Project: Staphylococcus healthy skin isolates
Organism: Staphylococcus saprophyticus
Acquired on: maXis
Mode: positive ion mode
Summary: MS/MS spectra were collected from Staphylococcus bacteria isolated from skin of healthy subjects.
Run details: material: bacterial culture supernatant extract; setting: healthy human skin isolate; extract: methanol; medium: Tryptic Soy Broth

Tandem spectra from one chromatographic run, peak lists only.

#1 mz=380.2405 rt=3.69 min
mz = [116.0738,133.0895,158.0977,167.1223,180.0791,180.1121,181.1009,181.1169,185.1585,228.1031,229.1530,230.1561,248.1396,275.1571,293.1952,303.1719,321.1859,378.1044];
intensity = [7,6,7,5,10,100,6,14,8,5,75,21,6,9,43,10,30,6];

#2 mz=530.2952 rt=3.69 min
mz = [116.0689,155.0851,183.1508,210.1268,213.1238,213.1593,215.1372,217.1307,229.1002,229.1552,244.1234,245.1236,263.1326,328.2241,384.2227,422.2320,521.3071,530.2966];
intensity = [10,8,14,8,9,22,68,14,8,100,11,14,9,11,10,9,9,30];

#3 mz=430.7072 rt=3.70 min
mz = [103.0521,110.0717,116.0723,141.0984,166.0846,173.1285,228.1072,229.1452,247.1106,247.1391,255.1288,271.1605,274.1513,310.2051,330.1472,374.2060,428.2826,429.1721];
intensity = [31,39,100,37,31,51,29,42,55,47,31,33,33,31,44,28,47,29];

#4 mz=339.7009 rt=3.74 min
mz = [105.0327,116.0704,117.0666,119.0774,153.1437,155.0834,168.0784,185.1079,196.0995,206.0746,209.0965,212.1182,213.1211,221.1278,223.0899,280.1762,325.1966,326.2029];
intensity = [13,52,5,4,4,4,5,14,8,4,4,100,12,4,12,10,37,5];

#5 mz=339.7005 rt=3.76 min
mz = [116.0682,148.0637,163.0860,167.0734,185.1053,186.1110,195.0974,196.0968,200.1008,212.1186,213.1085,223.0869,235.1762,243.0860,281.1768,324.1570,325.1971,326.1350];
intensity = [100,11,14,11,41,21,11,12,15,86,18,15,13,12,13,13,49,11];

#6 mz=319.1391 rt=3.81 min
mz = [108.0534,118.0449,161.0947,163.0630,164.0644,203.1236,218.1201,227.0970,231.1275,232.1128,255.1512,272.1101,277.1260,278.1168,278.1380,317.1410,319.1380];
intensity = [9,5,7,14,8,11,8,9,15,5,5,8,28,6,5,4,100];

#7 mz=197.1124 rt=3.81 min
mz = [137.1069,149.0773,149.1045,150.0985,154.0741,169.1364];
intensity = [35,28,59,23,32,100];

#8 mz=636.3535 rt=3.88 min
mz = [166.0839,171.1503,199.1436,215.1396,217.1274,227.0993,229.1504,244.1228,245.1233,265.1529,342.1801,358.2004,455.2693,491.2506,492.2469,583.3112,584.3281,636.3543];
intensity = [100,29,28,22,19,55,54,25,35,32,20,28,25,62,22,55,24,20];

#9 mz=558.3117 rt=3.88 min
mz = [116.0693,120.0821,163.0524,215.1367,216.1438,219.1158,229.1537,230.1037,236.1372,237.1400,263.1352,264.1320,265.1375,312.1872,344.1844,360.1872,361.1929,551.2883];
intensity = [28,12,16,49,15,44,32,13,100,20,28,80,19,16,20,33,19,12];

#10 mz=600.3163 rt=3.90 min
mz = [183.1524,229.1507,230.1145,230.1561,244.1178,245.1436,247.1173,263.1400,275.1092,326.2076,344.1749,360.1920,361.1995,372.1690,383.2197,485.2400,486.2587,600.3175];
intensity = [42,61,75,25,24,45,100,46,46,24,28,86,38,33,29,96,41,82];

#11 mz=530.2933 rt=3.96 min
mz = [116.0743,155.0775,178.1376,183.1419,215.1230,227.1170,229.1539,230.1576,245.1355,255.1106,256.1166,300.1868,302.1505,303.1530,326.2097,364.1512,376.2181,397.1863];
intensity = [19,19,14,12,12,17,100,17,14,13,15,12,14,14,25,12,13,11];

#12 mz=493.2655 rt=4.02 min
mz = [116.0678,136.0737,171.0702,177.1168,183.1170,194.1071,194.1260,223.1461,229.1530,230.1570,245.1195,248.1410,251.1729,253.1487,269.1486,279.1254,280.1251,493.2714];
intensity = [19,24,22,31,25,25,22,100,29,42,22,20,21,20,25,32,31,60];

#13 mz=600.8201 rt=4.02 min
mz = [101.0543,116.0723,120.0825,217.1232,229.1521,243.1423,245.1062,261.1523,284.1394,297.1905,315.2003,364.1957,383.2301,411.2208,412.2196,440.3000,490.2469,583.3558];
intensity = [14,16,21,19,100,16,25,25,28,18,14,14,18,33,15,15,15,17];

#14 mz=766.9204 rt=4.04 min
mz = [169.1350,197.1281,199.1001,229.1587,230.1194,245.1225,310.1417,343.1919,344.1800,345.1832,409.2116,508.2847,509.2878,583.3185,607.3367,608.3585,609.3574,638.3463];
intensity = [22,25,16,27,20,20,28,16,100,20,23,24,16,53,36,16,16,15];

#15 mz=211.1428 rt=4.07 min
mz = [105.0326,105.0705,154.0718,164.1423,165.1363,166.0693,183.1460,184.1496,193.1447,194.1139,195.0832,209.0931];
intensity = [99,81,48,67,67,63,54,72,100,54,58,99];

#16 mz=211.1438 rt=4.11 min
mz = [98.0635,114.0925,138.1242,149.0632,153.0650,166.1123,183.1501];
intensity = [95,48,53,100,62,33,43];

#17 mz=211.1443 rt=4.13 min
mz = [86.0955,98.0623,101.0540,167.1260,183.1453,211.1409];
intensity = [10,6,4,5,8,100];

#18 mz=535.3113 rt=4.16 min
mz = [86.0776,136.0711,180.1004,182.1149,195.1107,205.1237,227.0969,229.1538,230.1560,231.1336,244.1233,265.1868,284.0714,299.1492,321.1834,336.1942,418.2476,533.3237];
intensity = [32,49,77,32,32,32,31,83,38,38,41,100,33,32,30,29,38,39];

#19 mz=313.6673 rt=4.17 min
mz = [116.0711,117.0713,129.0993,160.0470,178.0625,188.0468,195.1402,199.0958,200.1556,205.0807,212.1681,226.1402,273.1363,274.1360,277.2172,295.2243,301.1312,302.1281];
intensity = [95,16,12,18,32,18,12,11,12,14,12,12,100,20,12,24,92,25];

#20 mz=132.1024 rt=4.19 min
mz = [86.0961,132.1012];
intensity = [55,100];

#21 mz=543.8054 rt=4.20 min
mz = [116.0379,116.0705,117.0771,183.1508,227.1185,229.1087,229.1534,230.1696,233.1387,234.1446,245.0977,247.1340,255.1039,261.1338,283.1147,358.1908,472.2707,534.2558];
intensity = [8,100,13,13,6,7,66,6,30,8,11,6,10,25,8,15,7,6];

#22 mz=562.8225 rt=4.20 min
mz = [115.0888,120.0803,171.1559,173.0909,199.1036,199.1456,208.1140,227.1015,229.1533,235.1358,245.1313,281.1224,342.1826,344.1818,345.1873,455.2537,472.2866,556.3263];
intensity = [24,19,26,26,30,54,17,30,31,16,37,19,18,100,23,27,23,15];

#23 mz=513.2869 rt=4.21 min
mz = [117.0812,167.0731,169.0754,171.1478,173.1180,181.0942,199.1075,213.1502,215.1160,229.1572,245.1081,246.1138,252.0843,314.1962,342.1836,367.1380,381.2190,456.2598];
intensity = [19,21,22,21,22,23,29,21,30,51,100,21,19,21,30,19,19,19];

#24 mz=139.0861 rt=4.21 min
mz = [110.0819,121.0706,139.0843];
intensity = [27,23,100];

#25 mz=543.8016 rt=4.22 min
mz = [116.0711,132.0861,155.1141,205.1559,215.1265,229.0664,229.1212,229.1507,230.1609,233.1044,233.1390,261.1285,263.1669,326.2089,360.1973,376.2145,386.1809,453.9417];
intensity = [100,4,4,5,6,4,8,40,8,5,14,9,5,5,6,4,5,4];

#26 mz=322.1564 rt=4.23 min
mz = [116.0904,165.0862,167.0842,177.0684,201.1340,204.1022,218.1290,247.1023,274.1537,277.1924,294.1424,310.1314,322.1540];
intensity = [5,27,12,23,20,9,20,27,8,21,16,8,100];

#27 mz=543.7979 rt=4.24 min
mz = [102.0662,116.0696,207.1023,208.0847,229.1560,230.1120,231.1698,234.1406,245.1072,255.0920,287.1763,324.0805,358.1660,380.2219,397.1955,414.2616,440.2593,541.3502];
intensity = [14,100,15,14,66,34,16,30,20,13,13,14,16,14,15,15,18,16];

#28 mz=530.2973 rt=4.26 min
mz = [116.0707,118.0909,126.0577,146.1011,155.0523,155.0768,174.0927,185.1666,187.1040,229.1520,241.0857,243.1449,245.1308,388.1683,412.2338,453.1772,528.2906,530.2971];
intensity = [19,10,13,12,11,13,15,10,14,100,11,21,13,10,10,10,18,64];

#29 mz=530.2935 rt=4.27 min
mz = [147.1086,166.0780,183.1498,206.1295,219.1447,228.1017,229.1538,245.0739,256.0839,267.1507,271.1477,296.2361,308.1771,342.2241,369.1048,503.2418,527.2722,528.2698];
intensity = [17,20,15,17,17,22,100,16,16,18,23,20,20,20,16,18,15,17];

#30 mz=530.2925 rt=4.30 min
mz = [116.0734,166.0874,207.1343,213.0852,217.1064,229.1550,263.1241,264.1667,265.1333,271.1446,288.9734,296.1175,297.1644,299.1315,313.1158,424.4785,453.1732,472.2270];
intensity = [18,19,14,13,11,100,11,28,12,11,13,12,13,14,11,11,16,11];

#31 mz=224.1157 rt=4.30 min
mz = [111.0753,169.0974,200.9724,201.1112,224.1162];
intensity = [10,4,4,8,100];

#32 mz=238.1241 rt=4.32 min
mz = [85.1001,95.0871,163.0363,163.0787,164.0175,194.0856,206.1012,219.1801,222.0970,227.0919,238.1252];
intensity = [6,7,7,14,6,7,4,9,6,5,100];

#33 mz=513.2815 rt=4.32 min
mz = [86.0944,129.0620,132.1030,171.1476,181.1363,183.1465,199.1432,215.1449,229.1555,241.1103,245.1109,248.1325,265.0673,279.1484,286.1383,325.1684,455.2507,465.0542];
intensity = [12,11,9,30,10,14,17,9,40,14,100,10,10,9,17,10,15,8];

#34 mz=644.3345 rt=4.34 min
mz = [116.0721,227.1113,229.1546,230.1540,245.1127,255.1081,267.1348,283.1078,340.1823,344.1754,365.1874,380.1625,416.1820,418.1759,493.2422,624.3354,642.3408,644.3316];
intensity = [11,11,100,22,7,15,6,14,11,9,7,13,15,7,8,6,8,33];

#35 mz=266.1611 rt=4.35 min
mz = [137.1063,148.0920,149.0462,163.1233,167.0894,178.1613,208.1856,219.1820,220.1857,231.1336,246.7266,247.1809,247.3039,247.9375,248.1864,249.1848];
intensity = [8,6,3,4,5,4,6,8,1,5,3,100,3,2,13,4];

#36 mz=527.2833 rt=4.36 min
mz = [111.0850,120.0446,120.0826,200.0688,201.0763,206.0556,229.1528,230.1544,245.1167,271.1393,273.1368,299.1133,299.1390,300.1494,376.2260,428.2049,481.1697,525.2849];
intensity = [17,11,12,100,16,17,68,19,17,29,20,37,81,19,15,11,12,14];

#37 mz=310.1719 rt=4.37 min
mz = [114.0880,165.1000,192.0574,192.1091,193.0944,211.0269,221.1103,235.1446,239.1053,244.1236,246.1806,264.1699,266.1710,281.1430,281.1805,284.9971,291.2071,306.1066];
intensity = [22,34,23,21,69,18,23,20,14,27,18,100,29,22,21,20,25,25];

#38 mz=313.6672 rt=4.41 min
mz = [86.0983,91.0579,116.0701,120.0855,166.1248,183.1509,185.0277,188.0420,206.0595,217.0737,231.0860,231.1185,259.1026,273.1295,274.1382,301.1262,302.1324,311.8342];
intensity = [5,7,100,5,6,13,5,16,7,7,5,20,9,65,6,35,12,6];

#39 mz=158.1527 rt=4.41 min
mz = [102.0933,130.0603,158.1514];
intensity = [14,9,100];

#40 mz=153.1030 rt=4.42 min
mz = [135.9935,153.1045];
intensity = [15,100];

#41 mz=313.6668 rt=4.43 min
mz = [86.0936,87.0986,116.0712,137.0956,178.0600,183.1529,188.0604,206.0561,211.1556,265.1586,268.1505,273.1368,274.1335,283.1186,285.1255,299.1045,301.1247,302.1327];
intensity = [12,11,100,10,10,9,11,19,11,14,8,27,17,9,8,10,35,11];

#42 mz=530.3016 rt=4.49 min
mz = [116.0708,127.0908,133.0609,154.9778,155.0822,168.0732,174.0924,215.1522,229.0833,229.1531,244.1642,245.0508,259.1418,287.1535,322.1901,403.2198,513.2512,530.2953];
intensity = [15,18,13,12,21,13,13,23,13,100,13,14,12,12,15,13,14,61];

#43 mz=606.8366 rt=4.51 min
mz = [186.0876,227.0968,229.1269,229.1518,230.1084,233.1279,259.1785,287.1628,301.1555,342.1770,344.1790,345.1694,347.1405,376.2188,384.2175,441.1744,583.3104,604.3122];
intensity = [18,27,24,21,18,17,42,25,19,25,100,25,18,22,18,20,52,19];

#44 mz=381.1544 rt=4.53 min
mz = [119.0903,136.0685,163.0650,165.0262,165.0541,172.1134,175.0622,214.1134,229.1027,231.1161,245.1214,246.1285,304.1562,309.2013,314.1853,331.2167,333.1829,381.1497];
intensity = [11,9,22,11,11,9,9,12,13,19,14,10,9,10,12,9,9,100];

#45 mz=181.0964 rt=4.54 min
mz = [97.9702,119.9286,120.0766,137.1110,151.1195,157.0630,159.9702,181.0932];
intensity = [21,16,17,26,10,31,17,100];

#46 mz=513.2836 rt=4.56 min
mz = [161.1273,171.1518,173.0941,187.1077,197.1314,199.1243,209.0769,217.1275,229.1524,245.1090,246.1095,247.1209,255.1146,295.1501,341.1724,342.1856,345.1408,497.2660];
intensity = [17,52,17,15,18,17,16,19,18,100,43,24,15,17,19,18,15,16];

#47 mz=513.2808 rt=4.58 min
mz = [116.0753,178.0940,196.1188,199.1421,217.1307,225.1367,227.1213,229.1513,230.1131,237.1022,239.1439,245.1121,246.1203,326.1870,342.1813,452.9303,455.2502,511.2956];
intensity = [33,29,22,41,47,34,25,44,31,25,23,100,28,32,23,30,24,22];

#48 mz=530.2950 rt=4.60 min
mz = [112.0786,133.0885,211.0892,221.1851,229.1513,241.0753,244.1610,247.1074,274.1683,291.1374,295.1069,302.1541,307.1523,319.1860,374.1083,392.1578,397.1601,530.2875];
intensity = [31,28,44,22,100,21,21,21,20,23,29,44,23,21,24,22,20,51];

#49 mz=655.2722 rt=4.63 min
mz = [112.0500,116.0683,171.1051,177.1004,211.1369,226.1229,227.0548,244.1288,245.1130,248.1787,279.1335,384.8005,465.2418,476.7049,522.1789,537.2018,596.2466,655.2683];
intensity = [11,13,8,11,9,13,9,24,9,9,9,11,11,9,8,9,25,100];

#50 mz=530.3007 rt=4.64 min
mz = [116.0779,118.0541,120.0665,155.0840,210.0825,211.1138,213.1423,215.1337,229.1563,248.1278,256.0917,284.0762,301.1574,309.1564,398.2302,443.1288,527.2661,530.2974];
intensity = [17,15,15,21,18,17,17,19,100,15,17,19,18,16,15,17,15,43];

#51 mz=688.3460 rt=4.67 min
mz = [107.0751,165.1053,183.1485,194.0606,211.1480,229.1574,249.1370,288.1248,314.1521,326.2015,335.1495,363.1414,460.2008,520.2057,573.2814,574.2948,584.3118,686.3815];
intensity = [23,21,23,22,27,46,29,22,22,100,51,32,49,25,57,57,25,23];

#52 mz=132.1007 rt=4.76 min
mz = [86.0985,132.1015];
intensity = [15,100];

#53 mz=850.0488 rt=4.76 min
mz = [142.9440,161.0389,237.9214,266.0270,270.9994,284.1843,313.1932,359.9438,471.9517,563.9606,566.1445,675.9337,675.9857,693.9855,752.2383,807.9897,809.0054,850.0565];
intensity = [6,5,5,6,5,6,6,5,7,5,5,9,6,5,5,100,18,19];

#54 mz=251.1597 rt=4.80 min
mz = [208.1446,251.1614];
intensity = [6,100];

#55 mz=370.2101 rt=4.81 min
mz = [158.0278,177.0653,181.1519,183.1474,188.0538,206.0554,211.1446,227.1145,229.1002,229.1523,230.1552,231.1280,273.0858,273.1316,274.1487,301.0727,301.1277,302.1320];
intensity = [11,11,12,52,19,22,10,12,10,95,14,19,17,100,12,18,47,23];

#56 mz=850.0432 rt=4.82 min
mz = [219.1124,227.9187,245.1134,247.0064,320.9186,323.1725,328.9680,359.9459,451.9424,543.9702,635.9794,675.9589,676.0029,790.0005,807.8789,807.9995,809.0079,809.1356];
intensity = [7,7,8,9,9,7,7,8,7,14,9,12,9,7,8,100,28,7];

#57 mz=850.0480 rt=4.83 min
mz = [175.9835,197.1350,244.8761,245.1321,261.1386,287.9932,290.9312,305.0687,317.9400,451.9633,481.9443,675.9971,693.9840,807.9313,808.0000,808.9236,808.9990,850.0426];
intensity = [7,9,6,6,7,6,8,7,7,8,6,16,6,19,100,6,23,36];

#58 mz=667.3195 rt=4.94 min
mz = [116.0719,167.0646,185.0739,195.0527,196.0515,211.1516,213.0685,229.1551,253.1373,264.1127,265.1127,266.1110,267.1029,292.1060,293.1076,308.1824,317.0864,494.1441];
intensity = [2,3,3,3,2,2,5,4,2,46,11,2,2,100,15,2,3,2];

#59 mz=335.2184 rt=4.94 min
mz = [110.0739,117.0770,185.1555,219.1057,228.1265,244.1292,265.0985,275.1628,279.2451,288.1301,289.1198,292.1050,308.0293,312.1406,317.2110,318.2544,333.1835,335.2163];
intensity = [7,9,6,8,8,7,8,8,9,7,7,10,8,7,6,12,7,100];

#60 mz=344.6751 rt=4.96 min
mz = [116.0704,117.0743,183.1426,211.1361,211.1551,214.0918,222.1091,223.1428,229.1557,243.0919,250.0632,267.0572,268.0757,327.0135,335.1523,336.1503,338.0787,341.0695];
intensity = [100,14,15,9,13,9,11,15,15,9,14,11,14,15,39,17,8,9];

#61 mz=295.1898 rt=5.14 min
mz = [85.0296,86.0300,101.0210,122.0709,139.0949,175.1081,177.0733,215.1481,221.1122,223.1225,239.1223,240.1369,258.1248,274.1343,275.2142,276.2041,289.0918,293.2204];
intensity = [14,14,18,13,14,18,13,20,100,14,46,16,14,14,15,29,15,72];

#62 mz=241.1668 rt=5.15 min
mz = [95.0639,95.0834,135.0962,164.0737,164.9376,181.2196,182.9831,187.1560,213.9870,241.1676];
intensity = [9,16,10,5,2,3,3,9,8,100];

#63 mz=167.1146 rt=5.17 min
mz = [120.0783,125.9865,143.9969,161.9600,167.1177];
intensity = [16,14,22,12,100];

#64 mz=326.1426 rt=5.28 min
mz = [159.0188,167.0580,185.0435,185.0650,185.0855,185.1650,186.0753,194.0692,196.0586,212.0766,213.0655,214.0441,245.1330,262.0784,262.1354,263.1387,280.1421,281.1480];
intensity = [6,30,6,30,8,11,5,9,8,7,49,6,6,6,8,11,100,12];

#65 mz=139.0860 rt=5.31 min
mz = [121.0782,139.0870];
intensity = [19,100];

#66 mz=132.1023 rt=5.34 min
mz = [86.0982,102.0946,132.0996];
intensity = [25,7,100];

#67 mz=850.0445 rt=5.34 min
mz = [211.1416,230.1052,244.1291,246.9280,266.9431,299.9238,339.9545,425.1617,431.9054,470.9707,563.9742,656.0214,675.9969,807.8668,808.0005,808.9807,809.0178,850.0531];
intensity = [4,4,5,5,5,4,6,5,4,5,6,5,10,7,100,10,17,21];

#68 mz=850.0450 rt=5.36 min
mz = [227.9226,233.1011,295.1275,355.1705,359.9422,403.8185,451.9560,523.9567,543.9409,593.2351,605.0024,675.9739,676.9807,677.0407,694.0178,774.2755,807.9974,809.0172];
intensity = [16,11,13,14,13,11,13,11,17,12,13,24,17,11,11,13,100,35];

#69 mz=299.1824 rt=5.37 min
mz = [95.0854,97.1039,113.0942,169.8808,174.0923,202.1595,219.1679,239.2348,253.1943,257.2411,279.2403,280.1988,297.0613,297.2406,299.1809];
intensity = [8,18,14,12,10,8,10,6,6,32,7,12,6,8,100];

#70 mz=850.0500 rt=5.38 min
mz = [217.9963,245.0707,245.9113,250.9016,254.9796,275.8800,286.9002,289.9408,351.1841,472.9474,543.9492,675.9761,768.9541,798.8372,808.0057,808.9932,810.0154,850.0386];
intensity = [8,9,7,8,7,7,10,7,9,7,12,10,8,7,100,18,22,36];

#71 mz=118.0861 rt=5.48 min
mz = [118.0606,118.0851];
intensity = [16,100];

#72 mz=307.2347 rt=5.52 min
mz = [80.9491,101.0294,168.1312,174.9360,177.1306,184.1016,194.1296,194.2005,249.1911,265.1151,278.1839,286.0757,289.2305,307.2359];
intensity = [19,20,6,15,24,11,11,8,20,11,20,15,27,100];

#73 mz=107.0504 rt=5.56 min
mz = [106.0316,107.0303,107.0502,107.1693];
intensity = [12,20,100,5];

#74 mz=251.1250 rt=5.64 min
mz = [181.8866,192.8834,251.1251];
intensity = [7,8,100];
